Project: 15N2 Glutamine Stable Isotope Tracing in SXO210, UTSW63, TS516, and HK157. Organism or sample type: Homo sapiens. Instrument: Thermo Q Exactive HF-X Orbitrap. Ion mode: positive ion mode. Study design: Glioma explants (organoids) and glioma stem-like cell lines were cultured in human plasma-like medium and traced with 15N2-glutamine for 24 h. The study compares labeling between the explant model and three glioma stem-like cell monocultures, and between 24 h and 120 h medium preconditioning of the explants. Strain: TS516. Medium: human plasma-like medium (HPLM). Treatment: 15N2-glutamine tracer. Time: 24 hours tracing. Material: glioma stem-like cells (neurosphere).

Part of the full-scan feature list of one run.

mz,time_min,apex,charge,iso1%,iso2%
352.054,8.99,4.0e4,-,-,-
134.117,8.99,3.9e4,-,-,-
258.109,8.99,3.4e4,-,-,-
674.031,8.99,3.1e4,-,-,-
432.083,8.99,2.2e4,-,-,-
409.951,9.01,9.7e4,-,-,-
122.106,9.01,6.8e4,-,-,-
668.024,9.01,5.8e4,-,-,-
320.872,9.01,5.6e4,-,-,-
304.898,9.01,5.5e4,-,-,-
321.128,9.01,4.1e4,-,-,-
431.933,9.01,3.6e4,-,-,-
676.026,9.01,3.5e4,-,-,-
206.066,9.01,3.0e4,-,-,-
421.172,9.01,2.8e4,-,-,-
160.901,9.03,2.3e5,-,-,-
393.977,9.03,1.3e5,1,26,-
507.156,9.03,5.2e4,-,-,-
375.007,9.03,4.3e4,-,-,-
415.960,9.03,2.6e4,-,-,-
128.953,9.05,3.3e5,-,-,-
387.969,9.05,1.7e5,-,-,-
349.016,9.05,1.7e5,-,-,-
104.992,9.05,7.6e4,-,-,-
338.883,9.05,6.0e4,-,-,-
370.998,9.05,4.7e4,-,-,-
322.909,9.05,4.2e4,-,-,-
176.875,9.05,3.0e4,-,-,-
137.045,9.07,1.6e5,-,-,-
349.053,9.07,1.1e5,-,-,-
469.201,9.07,1.1e5,1,33,-
371.035,9.07,6.8e4,-,-,-
351.011,9.07,4.8e4,-,-,-
491.183,9.07,4.2e4,-,-,-
156.113,9.07,2.8e4,-,-,-
136.061,9.09,2.4e5,-,-,-
509.955,9.09,4.4e4,-,-,-
94.045,9.09,3.9e4,-,-,-
166.086,9.09,3.6e4,-,-,-
338.340,9.09,3.5e4,-,-,-
167.996,9.09,2.7e4,-,-,-
199.998,9.09,2.6e4,-,-,-
232.140,9.09,2.4e4,-,-,-
363.010,9.11,4.6e4,-,-,-
211.136,9.11,3.1e4,-,-,-
506.012,9.11,3.0e4,-,-,-
324.058,9.13,2.7e5,-,-,-
113.047,9.13,1.4e5,-,-,-
174.895,9.13,1.3e5,-,-,-
346.039,9.13,1.0e5,-,-,-
191.065,9.13,1.0e5,-,-,-
430.028,9.13,8.5e4,-,-,-
224.840,9.13,7.9e4,-,-,-
348.034,9.13,7.0e4,-,-,-
472.995,9.13,6.0e4,-,-,-
369.018,9.13,4.7e4,-,-,-
195.122,9.13,3.9e4,-,-,-
88.039,9.13,3.6e4,-,-,-
131.117,9.13,2.4e4,-,-,-
136.061,9.15,3.4e5,-,-,-
132.065,9.15,2.7e5,-,-,-
210.079,9.15,2.0e5,-,-,-
278.880,9.15,1.6e5,-,-,-
380.856,9.15,9.8e4,-,-,-
177.086,9.15,7.2e4,-,-,-
85.041,9.15,6.9e4,-,-,-
398.838,9.15,5.4e4,-,-,-
589.949,9.15,5.0e4,-,-,-
100.112,9.15,4.5e4,-,-,-
240.924,9.15,3.9e4,-,-,-
72.044,9.15,3.8e4,-,-,-
204.097,9.15,3.7e4,-,-,-
503.945,9.15,3.6e4,-,-,-
611.974,9.15,3.5e4,-,-,-
122.096,9.15,3.5e4,-,-,-
159.112,9.15,3.0e4,-,-,-
311.133,9.15,2.5e4,-,-,-
148.096,9.15,2.5e4,-,-,-
311.083,9.15,2.4e4,-,-,-
130.049,9.17,3.8e5,-,-,-
210.133,9.17,3.2e5,-,-,-
465.990,9.17,2.6e5,-,-,-
451.013,9.17,2.1e5,1,15,9
471.999,9.17,1.9e5,-,-,-
278.062,9.17,1.7e5,-,-,-
192.032,9.17,1.0e5,-,-,-
114.055,9.17,9.2e4,-,-,-
466.987,9.17,7.5e4,-,-,-
336.947,9.17,7.2e4,-,-,-
332.056,9.17,6.6e4,-,-,-
294.853,9.17,6.0e4,-,-,-
202.957,9.17,5.7e4,-,-,-
176.961,9.17,5.4e4,-,-,-
396.830,9.17,4.9e4,-,-,-
269.098,9.17,4.5e4,-,-,-
732.027,9.17,4.1e4,-,-,-
855.062,9.17,4.1e4,-,-,-
383.216,9.17,4.1e4,-,-,-
856.061,9.17,4.0e4,-,-,-
137.058,9.17,3.9e4,-,-,-
116.010,9.17,3.8e4,-,-,-
256.927,9.17,3.7e4,-,-,-
146.027,9.17,3.5e4,-,-,-
73.273,9.17,3.5e4,-,-,-
466.958,9.17,3.4e4,-,-,-
338.847,9.17,3.2e4,-,-,-
406.852,9.17,2.8e4,-,-,-
270.147,9.17,2.7e4,-,-,-
320.973,9.19,3.4e5,-,-,-
235.091,9.19,2.3e5,-,-,-
261.036,9.19,2.1e5,-,-,-
91.054,9.19,1.9e5,-,-,-
85.028,9.19,1.1e5,-,-,-
488.970,9.19,6.8e4,-,-,-
491.031,9.19,5.2e4,-,-,-
333.050,9.19,5.2e4,-,-,-
386.991,9.19,4.7e4,-,-,-
710.045,9.19,4.3e4,-,-,-
280.934,9.19,4.2e4,-,-,-
360.995,9.19,4.0e4,-,-,-
310.090,9.19,3.6e4,-,-,-
106.050,9.19,3.4e4,-,-,-
209.012,9.19,2.7e4,-,-,-
141.065,9.19,2.5e4,-,-,-
78.769,9.19,2.4e4,-,-,-
388.225,9.19,2.2e4,-,-,-
123.079,9.19,2.2e4,-,-,-
472.983,9.19,2.2e4,-,-,-
304.999,9.21,3.6e5,-,-,-
298.991,9.21,1.9e5,-,-,-
487.972,9.21,1.1e5,-,-,-
185.041,9.21,9.9e4,-,-,-
140.010,9.21,9.7e4,-,-,-
440.931,9.21,7.9e4,-,-,-
424.958,9.21,7.6e4,-,-,-
247.092,9.21,5.0e4,-,-,-
314.975,9.21,5.0e4,-,-,-
342.956,9.21,4.2e4,-,-,-
145.049,9.21,2.7e4,-,-,-
437.013,9.21,2.2e4,-,-,-
136.061,9.22,2.5e5,-,-,-
309.093,9.22,9.4e4,-,-,-
180.086,9.22,9.1e4,-,-,-
243.143,9.22,5.6e4,-,-,-
124.039,9.22,5.0e4,-,-,-
420.837,9.22,5.0e4,-,-,-
322.872,9.22,4.7e4,-,-,-
89.034,9.22,3.6e4,-,-,-
300.861,9.22,3.2e4,-,-,-
78.768,9.22,2.9e4,-,-,-
424.947,9.22,2.5e4,-,-,-
85.076,9.22,2.4e4,-,-,-
467.991,9.22,2.3e4,-,-,-
276.195,9.22,2.2e4,-,-,-
160.096,9.22,2.2e4,-,-,-
300.890,9.24,9.0e4,-,-,-
488.002,9.24,5.0e4,-,-,-
404.864,9.24,4.5e4,-,-,-
262.895,9.24,4.0e4,-,-,-
342.861,9.24,3.6e4,-,-,-
451.002,9.24,2.9e4,-,-,-
200.102,9.24,2.7e4,-,-,-
351.040,9.26,3.9e4,-,-,-
393.978,9.26,3.0e4,-,-,-
146.980,9.26,2.7e4,-,-,-
340.872,9.26,2.3e4,-,-,-
401.138,9.26,2.2e4,-,-,-
305.016,9.28,1.2e5,-,-,-
437.131,9.28,9.7e4,-,-,-
316.864,9.28,6.4e4,-,-,-
484.274,9.28,5.3e4,-,-,-
352.116,9.28,4.7e4,-,-,-
212.851,9.28,3.4e4,-,-,-
326.887,9.28,3.3e4,-,-,-
160.919,9.28,2.8e4,-,-,-
243.037,9.28,2.8e4,-,-,-
376.831,9.28,2.4e4,-,-,-
242.641,9.30,2.4e5,-,-,-
349.006,9.30,1.4e5,-,-,-
258.880,9.30,4.7e4,-,-,-
202.885,9.30,4.7e4,-,-,-
337.933,9.30,3.0e4,-,-,-
164.929,9.32,2.4e5,-,-,-
220.924,9.32,1.3e5,-,-,-
326.998,9.32,5.1e4,-,-,-
246.921,9.32,4.6e4,-,-,-
459.114,9.32,4.1e4,-,-,-
356.857,9.32,3.3e4,-,-,-
243.025,9.32,2.6e4,-,-,-
193.996,9.32,2.3e4,-,-,-
408.943,9.32,2.2e4,-,-,-
180.903,9.34,2.3e5,-,-,-
196.877,9.34,1.1e5,-,-,-
156.040,9.34,5.8e4,-,-,-
186.911,9.34,3.3e4,-,-,-
138.029,9.36,1.1e5,-,-,-
236.898,9.36,9.4e4,-,-,-
409.951,9.36,3.0e4,-,-,-
449.075,9.38,6.5e4,-,-,-
187.024,9.38,4.9e4,-,-,-
218.859,9.38,3.1e4,-,-,-
280.982,9.38,3.0e4,-,-,-
257.999,9.38,2.9e4,-,-,-
254.047,9.38,2.8e4,-,-,-
362.853,9.38,2.7e4,-,-,-
402.875,9.38,2.3e4,-,-,-
97.064,9.38,2.3e4,-,-,-
146.925,9.38,2.2e4,-,-,-
427.093,9.40,1.7e5,-,-,-
204.051,9.40,9.5e4,-,-,-
428.089,9.40,5.9e4,-,-,-
450.072,9.40,2.2e4,-,-,-
230.997,9.40,2.1e4,-,-,-
273.036,9.42,4.1e4,-,-,-
324.898,9.42,2.9e4,-,-,-
302.916,9.42,2.8e4,-,-,-
312.981,9.42,2.5e4,-,-,-
294.876,9.42,2.4e4,-,-,-
440.831,9.42,2.4e4,-,-,-
118.062,9.42,2.2e4,-,-,-
275.025,9.44,1.7e5,-,-,-
251.991,9.44,1.1e5,-,-,-
290.999,9.44,1.1e5,-,-,-
273.973,9.44,3.8e4,-,-,-
232.059,9.44,3.6e4,-,-,-
465.049,9.44,3.3e4,-,-,-
289.946,9.44,2.9e4,-,-,-
449.111,9.44,2.2e4,-,-,-
236.017,9.46,1.1e5,-,-,-
85.041,9.46,4.5e4,-,-,-
306.973,9.46,3.2e4,-,-,-
242.906,9.46,3.2e4,-,-,-
228.195,9.46,3.2e4,-,-,-
290.145,9.46,3.0e4,-,-,-
151.115,9.46,2.6e4,-,-,-
214.035,9.46,2.5e4,-,-,-
198.027,9.48,1.6e5,-,-,-
286.071,9.48,4.4e4,-,-,-
291.118,9.48,2.5e4,-,-,-
224.838,9.50,5.2e4,-,-,-
115.050,9.50,2.5e4,-,-,-
178.992,9.52,2.8e5,-,-,-
301.042,9.52,2.1e5,1,12,-
194.966,9.52,1.4e5,-,-,-
216.948,9.52,1.0e5,-,-,-
200.974,9.52,1.0e5,-,-,-
314.924,9.52,4.0e4,-,-,-
210.940,9.52,3.9e4,-,-,-
352.054,9.52,3.8e4,-,-,-
298.951,9.52,2.8e4,-,-,-
232.921,9.52,2.7e4,-,-,-
85.076,9.52,2.7e4,-,-,-
134.081,9.52,2.7e4,-,-,-
299.060,9.52,2.5e4,-,-,-
336.906,9.52,2.5e4,-,-,-
82.052,9.52,2.4e4,-,-,-
132.084,9.52,2.3e4,-,-,-
89.107,9.52,2.2e4,-,-,-
616.253,9.54,4.9e4,-,-,-
757.086,9.54,4.5e4,-,-,-
338.340,9.54,3.6e4,-,-,-
252.048,9.54,3.5e4,-,-,-
322.076,9.54,3.0e4,-,-,-
243.037,9.54,2.3e4,-,-,-
293.096,9.56,2.6e5,-,-,-
428.983,9.56,6.4e4,-,-,-
634.003,9.56,3.0e4,-,-,-
224.062,9.56,2.8e4,-,-,-
356.069,9.56,2.4e4,-,-,-
194.997,9.56,2.4e4,-,-,-
178.986,9.56,2.4e4,-,-,-
138.135,9.56,2.3e4,-,-,-
239.148,9.56,2.3e4,-,-,-
426.989,9.58,2.9e5,-,-,-
407.001,9.58,2.1e5,1,11,-
91.054,9.58,1.8e5,-,-,-
423.031,9.58,5.7e4,-,-,-
758.084,9.58,4.0e4,-,-,-
303.040,9.58,2.5e4,-,-,-
152.056,9.60,2.7e5,-,-,-
331.053,9.60,2.2e5,1,12,-
589.041,9.60,2.1e5,1,52,27
153.053,9.60,2.0e5,-,-,-
611.023,9.60,1.9e5,1,50,30
387.042,9.60,1.8e5,1,10,-
136.061,9.60,1.7e5,-,-,-
427.986,9.60,1.6e5,-,-,-
626.997,9.60,1.5e5,1,54,-
442.963,9.60,1.2e5,-,-,-
584.086,9.60,1.2e5,1,56,25
422.034,9.60,1.1e5,-,-,-
605.015,9.60,7.5e4,-,-,-
648.979,9.60,7.2e4,1,55,55
408.027,9.60,6.8e4,-,-,-
403.016,9.60,6.3e4,-,-,-
85.041,9.60,6.2e4,-,-,-
443.960,9.60,5.3e4,-,-,-
366.058,9.60,3.1e4,-,-,-
383.216,9.60,3.0e4,-,-,-
760.581,9.60,2.6e4,-,-,-
665.951,9.60,2.5e4,-,-,-
386.045,9.61,2.5e5,-,-,-
402.019,9.61,9.5e4,-,-,-
633.005,9.61,7.6e4,-,-,-
424.001,9.61,5.9e4,-,-,-
261.036,9.61,5.8e4,-,-,-
606.013,9.61,5.5e4,1,51,-
424.998,9.61,4.0e4,-,-,-
112.112,9.61,3.5e4,-,-,-
664.953,9.61,3.0e4,-,-,-
122.056,9.63,5.8e4,-,-,-
303.046,9.63,4.7e4,-,-,-
409.024,9.63,3.7e4,-,-,-
157.108,9.63,2.5e4,-,-,-
305.000,9.63,2.2e4,-,-,-
188.115,9.71,4.5e4,-,-,-
351.017,9.71,2.7e4,-,-,-
375.222,9.73,2.0e5,1,16,-
277.102,9.73,5.3e4,-,-,-
118.068,9.73,3.7e4,-,-,-
362.853,9.73,2.9e4,-,-,-
336.846,9.73,2.8e4,-,-,-
440.830,9.73,2.6e4,-,-,-
127.086,9.73,2.2e4,-,-,-
278.098,9.75,4.1e4,-,-,-
82.945,9.75,4.0e4,-,-,-
454.868,9.75,2.3e4,-,-,-
296.102,9.77,2.1e4,-,-,-
176.875,9.81,4.8e4,-,-,-
353.954,9.81,2.4e4,-,-,-
224.907,9.81,2.3e4,-,-,-
218.859,9.81,2.2e4,-,-,-
140.001,9.83,7.6e4,-,-,-
118.088,9.83,2.5e4,-,-,-
149.044,9.83,2.2e4,-,-,-
340.949,9.85,2.3e4,-,-,-
404.175,9.85,2.1e4,-,-,-
91.054,9.87,1.8e5,-,-,-
120.966,9.87,2.2e4,-,-,-
85.041,9.89,2.4e4,-,-,-
158.080,9.89,2.4e4,-,-,-
311.943,9.89,2.3e4,-,-,-
551.965,9.91,1.3e5,-,-,-
340.079,9.91,9.1e4,-,-,-
544.232,9.91,4.1e4,-,-,-
362.061,9.91,2.8e4,-,-,-
150.026,9.91,2.6e4,-,-,-
161.977,9.91,2.3e4,-,-,-
200.058,9.93,5.0e4,-,-,-
673.095,9.93,3.9e4,-,-,-
100.039,9.93,3.1e4,-,-,-
151.096,9.93,2.5e4,-,-,-
635.138,9.95,2.1e5,-,-,-
307.082,9.95,4.6e4,-,-,-
589.907,9.95,3.6e4,1,47,-
222.087,9.95,2.2e4,-,-,-
551.952,9.97,2.2e5,1,35,15
636.136,9.97,1.5e5,1,43,-
545.957,9.97,1.2e5,-,-,-
657.120,9.97,8.0e4,1,61,-
651.112,9.97,7.2e4,1,68,58
570.996,9.97,6.8e4,-,-,-
589.920,9.97,5.6e4,-,-,-
252.048,9.97,4.7e4,-,-,-
586.974,9.97,4.4e4,-,-,-
679.102,9.97,3.8e4,-,-,-
674.092,9.97,3.5e4,-,-,-
567.967,9.97,3.1e4,-,-,-
633.956,9.97,3.0e4,-,-,-
94.045,9.97,3.0e4,-,-,-
158.012,9.97,3.0e4,-,-,-
200.102,9.97,2.6e4,-,-,-
118.110,9.97,2.3e4,-,-,-
90.091,9.99,3.5e5,-,-,-
529.983,9.99,3.3e5,1,17,-
184.073,9.99,3.0e5,-,-,-
181.028,9.99,1.6e5,-,-,-
744.079,9.99,1.2e5,1,43,-
301.042,9.99,8.4e4,-,-,-
567.926,9.99,8.4e4,1,39,35
293.096,9.99,6.7e4,-,-,-
132.101,9.99,6.3e4,-,-,-
403.131,9.99,5.6e4,-,-,-
157.133,9.99,4.8e4,-,-,-
573.933,9.99,4.6e4,-,-,-
589.949,9.99,4.2e4,-,-,-
509.995,9.99,4.1e4,-,-,-
573.947,9.99,4.0e4,-,-,-
307.581,9.99,3.7e4,-,-,-
671.911,9.99,3.7e4,-,-,-
532.963,9.99,3.6e4,-,-,-
207.158,9.99,3.4e4,-,-,-
695.076,9.99,3.2e4,-,-,-
484.114,9.99,3.2e4,-,-,-
637.114,9.99,3.1e4,-,-,-
680.101,9.99,3.1e4,-,-,-
627.946,9.99,2.8e4,-,-,-
91.054,10.01,1.6e5,-,-,-
97.028,10.01,1.1e5,-,-,-
567.940,10.01,8.2e4,-,-,-
